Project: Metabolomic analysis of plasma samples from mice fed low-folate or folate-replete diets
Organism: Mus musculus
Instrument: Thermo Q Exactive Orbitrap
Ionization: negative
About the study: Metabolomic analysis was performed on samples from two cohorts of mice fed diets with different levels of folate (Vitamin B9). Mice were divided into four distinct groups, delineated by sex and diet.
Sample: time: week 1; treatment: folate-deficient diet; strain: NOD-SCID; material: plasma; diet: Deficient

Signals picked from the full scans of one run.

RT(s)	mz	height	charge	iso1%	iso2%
470	850.738	5.2e4	-	-	-
470	401.158	4.7e4	-	-	-
471	215.093	1.8e5	-	-	-
471	280.087	3.3e4	-	-	-
472	966.356	2.0e5	-	-	-
472	351.200	4.9e4	-	-	-
472	326.064	3.3e4	-	-	-
474	246.099	1.9e5	-	-	-
474	341.173	1.4e5	-	-	-
474	352.108	5.7e4	-	-	-
475	216.088	1.1e5	-	-	-
475	159.078	6.1e4	-	-	-
475	363.155	4.4e4	-	-	-
475	304.081	3.6e4	-	-	-
476	189.041	5.3e4	-	-	-
476	99.045	3.4e4	-	-	-
477	222.099	2.9e5	-	-	-
477	219.052	1.5e5	-	-	-
477	160.098	5.5e4	-	-	-
477	225.039	4.9e4	-	-	-
477	88.041	4.3e4	-	-	-
478	216.100	2.1e5	-	-	-
478	141.017	6.5e4	-	-	-
478	290.069	6.2e4	-	-	-
478	262.130	5.0e4	-	-	-
478	245.044	3.6e4	-	-	-
478	155.072	3.3e4	-	-	-
480	158.119	5.7e4	-	-	-
480	327.160	5.3e4	-	-	-
480	206.031	4.4e4	-	-	-
481	278.071	2.1e5	1	16	-
482	360.124	2.5e5	1	20	-
482	343.116	1.2e5	-	-	-
482	90.971	6.8e4	-	-	-
482	416.081	4.3e4	-	-	-
482	236.060	3.3e4	-	-	-
483	242.115	2.7e5	1	11	-
483	224.057	4.6e4	-	-	-
484	206.047	9.3e4	-	-	-
484	202.084	5.4e4	-	-	-
485	313.069	1.1e5	-	-	-
485	225.089	6.5e4	-	-	-
485	253.093	3.8e4	-	-	-
487	232.925	2.2e5	-	-	-
487	177.077	1.3e5	-	-	-
487	213.077	6.3e4	-	-	-
487	230.104	5.1e4	-	-	-
487	138.860	3.7e4	-	-	-
488	301.105	2.2e5	1	13	-
488	155.947	5.9e4	-	-	-
488	239.104	5.9e4	-	-	-
488	251.078	4.1e4	-	-	-
489	156.944	5.5e4	-	-	-
489	358.882	5.3e4	-	-	-
489	137.987	4.3e4	-	-	-
489	383.115	4.1e4	-	-	-
489	228.932	3.8e4	-	-	-
489	220.083	3.5e4	-	-	-
489	175.073	3.5e4	-	-	-
489	320.897	3.4e4	-	-	-
490	276.055	2.9e5	1	11	-
490	132.031	2.7e5	-	-	-
490	173.958	1.2e5	1	17	-
490	342.121	6.5e4	-	-	-
490	114.020	6.4e4	-	-	-
490	194.940	6.0e4	-	-	-
490	140.979	4.0e4	-	-	-
490	204.914	3.4e4	-	-	-
491	298.914	6.9e4	-	-	-
491	203.093	5.9e4	-	-	-
491	280.904	5.1e4	-	-	-
491	204.031	4.6e4	-	-	-
491	259.921	4.0e4	-	-	-
491	132.067	4.0e4	-	-	-
493	215.057	8.6e4	-	-	-
493	254.016	6.8e4	-	-	-
493	146.083	6.8e4	-	-	-
493	201.125	6.2e4	-	-	-
493	159.067	5.3e4	-	-	-
493	195.076	5.1e4	-	-	-
493	231.088	3.6e4	-	-	-
494	175.062	2.0e5	-	-	-
494	338.005	1.4e5	-	-	-
494	102.056	1.3e5	-	-	-
494	162.961	5.5e4	-	-	-
494	257.925	4.9e4	-	-	-
494	190.036	4.4e4	-	-	-
494	171.078	3.9e4	-	-	-
495	122.968	5.6e4	-	-	-
495	260.114	4.9e4	-	-	-
495	186.021	3.9e4	-	-	-
496	111.020	1.9e5	-	-	-
496	264.920	6.2e4	-	-	-
496	266.918	4.6e4	-	-	-
496	188.940	4.4e4	-	-	-
497	287.053	4.3e5	1	12	-
497	359.099	9.3e4	-	-	-
497	201.077	7.0e4	-	-	-
497	341.148	5.4e4	-	-	-
497	202.073	5.2e4	-	-	-
497	333.996	3.6e4	-	-	-
497	319.141	3.5e4	-	-	-
499	255.954	8.9e4	-	-	-
499	739.933	8.4e4	-	-	-
499	329.125	5.7e4	-	-	-
499	396.973	5.7e4	-	-	-
499	214.073	4.4e4	-	-	-
499	305.082	4.2e4	-	-	-
499	257.953	3.5e4	-	-	-
499	160.062	3.3e4	-	-	-
500	167.013	2.1e5	-	-	-
500	359.049	1.3e5	-	-	-
500	140.072	1.2e5	-	-	-
500	806.929	1.1e5	-	-	-
500	167.011	9.8e4	-	-	-
500	184.062	5.1e4	-	-	-
500	248.060	3.6e4	-	-	-
500	307.036	3.6e4	-	-	-
500	725.516	3.4e4	-	-	-
500	301.044	3.4e4	-	-	-
500	233.104	3.4e4	-	-	-
500	167.054	3.3e4	-	-	-
501	173.082	1.6e5	-	-	-
501	807.566	9.4e4	-	-	-
501	251.781	8.3e4	-	-	-
501	514.191	7.0e4	-	-	-
501	396.168	4.5e4	-	-	-
501	191.057	4.5e4	-	-	-
502	357.032	3.8e5	1	13	-
502	166.014	3.5e5	-	-	-
502	249.782	1.8e5	-	-	-
502	739.766	1.1e5	-	-	-
502	247.784	9.7e4	-	-	-
502	807.475	9.6e4	-	-	-
502	152.996	8.5e4	-	-	-
502	133.015	6.8e4	-	-	-
502	413.144	6.3e4	-	-	-
502	379.015	5.5e4	-	-	-
502	159.030	4.7e4	-	-	-
502	183.016	4.1e4	-	-	-
502	201.052	3.9e4	-	-	-
502	506.081	3.8e4	-	-	-
503	195.051	3.2e5	-	-	-
503	171.848	2.6e5	-	-	-
503	211.002	2.4e5	-	-	-
503	347.048	1.9e5	-	-	-
503	182.032	1.8e5	-	-	-
503	338.052	1.7e5	-	-	-
503	258.783	1.4e5	-	-	-
503	807.384	1.2e5	-	-	-
503	378.110	8.9e4	-	-	-
503	256.785	6.4e4	-	-	-
503	229.072	5.7e4	-	-	-
503	205.072	4.5e4	-	-	-
503	888.523	4.4e4	-	-	-
503	204.978	4.4e4	-	-	-
504	267.748	2.3e5	-	-	-
504	887.923	2.2e5	-	-	-
504	807.292	2.0e5	-	-	-
504	413.073	1.8e5	-	-	-
504	888.123	1.7e5	-	-	-
504	269.746	1.6e5	-	-	-
504	124.015	1.6e5	-	-	-
504	226.761	1.2e5	-	-	-
504	103.004	9.4e4	-	-	-
504	369.030	7.9e4	-	-	-
504	682.784	7.3e4	-	-	-
504	333.070	7.0e4	-	-	-
504	260.781	5.6e4	-	-	-
504	165.006	5.5e4	-	-	-
504	379.031	4.6e4	-	-	-
504	96.009	4.1e4	-	-	-
504	444.962	3.6e4	-	-	-
506	224.763	4.0e5	-	-	-
506	220.767	2.4e5	-	-	-
506	807.019	2.1e5	-	-	-
506	163.025	2.1e5	-	-	-
506	334.993	1.8e5	-	-	-
506	265.750	1.1e5	-	-	-
506	888.322	1.0e5	-	-	-
506	179.019	1.0e5	-	-	-
506	166.964	9.7e4	-	-	-
506	332.126	7.9e4	-	-	-
506	888.424	7.5e4	-	-	-
506	331.054	6.8e4	-	-	-
506	739.600	6.5e4	2	129	-
506	271.744	5.9e4	-	-	-
506	271.950	5.2e4	-	-	-
506	363.023	5.1e4	-	-	-
506	914.604	3.3e4	-	-	-
507	303.059	4.6e5	1	13	-
507	181.072	4.1e5	-	-	-
507	986.582	1.8e5	-	-	-
507	238.008	1.7e5	-	-	-
507	368.125	1.6e5	-	-	-
507	97.004	1.6e5	-	-	-
507	149.046	1.2e5	-	-	-
507	325.041	1.1e5	-	-	-
507	740.017	1.1e5	-	-	-
507	315.985	1.0e5	-	-	-
